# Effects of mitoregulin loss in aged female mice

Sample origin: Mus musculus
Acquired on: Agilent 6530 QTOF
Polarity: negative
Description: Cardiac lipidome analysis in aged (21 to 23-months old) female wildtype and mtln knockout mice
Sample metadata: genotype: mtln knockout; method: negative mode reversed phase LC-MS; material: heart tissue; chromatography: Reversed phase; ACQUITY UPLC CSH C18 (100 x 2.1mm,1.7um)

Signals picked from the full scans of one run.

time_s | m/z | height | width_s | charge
478 | 775.5 | 1.1e4 | 6 | 1
479 | 1576.1 | 4.8e3 | 6 | 1
480 | 862.6 | 9.0e3 | 6 | 1
480 | 748.5 | 6.5e3 | 7 | 1
480 | 936.6 | 6.4e2 | 5 | 1
480 | 858.6 | 5.6e2 | 7 | -
480 | 838.6 | 5.6e2 | 6 | -
481 | 830.6 | 2.5e5 | 6 | 1
481 | 1616.2 | 1.7e3 | 4 | 1
481 | 898.6 | 6.2e2 | 6 | 1
482 | 716.5 | 8.0e3 | 6 | 1
483 | 608.5 | 4.8e3 | 6 | 1
484 | 892.6 | 1.3e4 | 6 | 1
484 | 689.5 | 7.3e2 | 4 | -
484 | 585.3 | 1.4e3 | 14 | 1
484 | 690.4 | 9.6e2 | 6 | 1
485 | 1552.1 | 1.3e3 | 5 | 1
485 | 736.5 | 1.1e3 | 8 | 1
486 | 801.6 | 1.4e3 | 6 | -
487 | 789.6 | 4.4e3 | 9 | -
487 | 766.5 | 5.4e5 | 6 | 1
487 | 1534.1 | 1.0e4 | 4 | 1
487 | 762.5 | 3.1e3 | 9 | 1
487 | 834.6 | 1.3e3 | 13 | 1
487 | 1558.1 | 1.0e3 | 7 | 1
488 | 691.3 | 7.3e3 | 8 | 1
488 | 1560.1 | 1.8e3 | 6 | 1
489 | 792.6 | 4.4e4 | 6 | 1
489 | 864.6 | 3.4e3 | 7 | 1
491 | 581.5 | 9.0e4 | 6 | 1
491 | 906.6 | 1.7e3 | 6 | 1
491 | 1602.1 | 5.7e2 | 6 | 1
492 | 788.6 | 3.0e3 | 7 | -
492 | 880.6 | 3.1e4 | 6 | 1
492 | 649.5 | 2.2e3 | 4 | 1
492 | 1303.1 | 1.2e3 | 4 | 1
492 | 113.0 | 5.7e2 | 9 | -
493 | 571.5 | 7.0e3 | 4 | 1
493 | 818.6 | 2.9e3 | 9 | 1
493 | 573.5 | 2.5e3 | 4 | 1
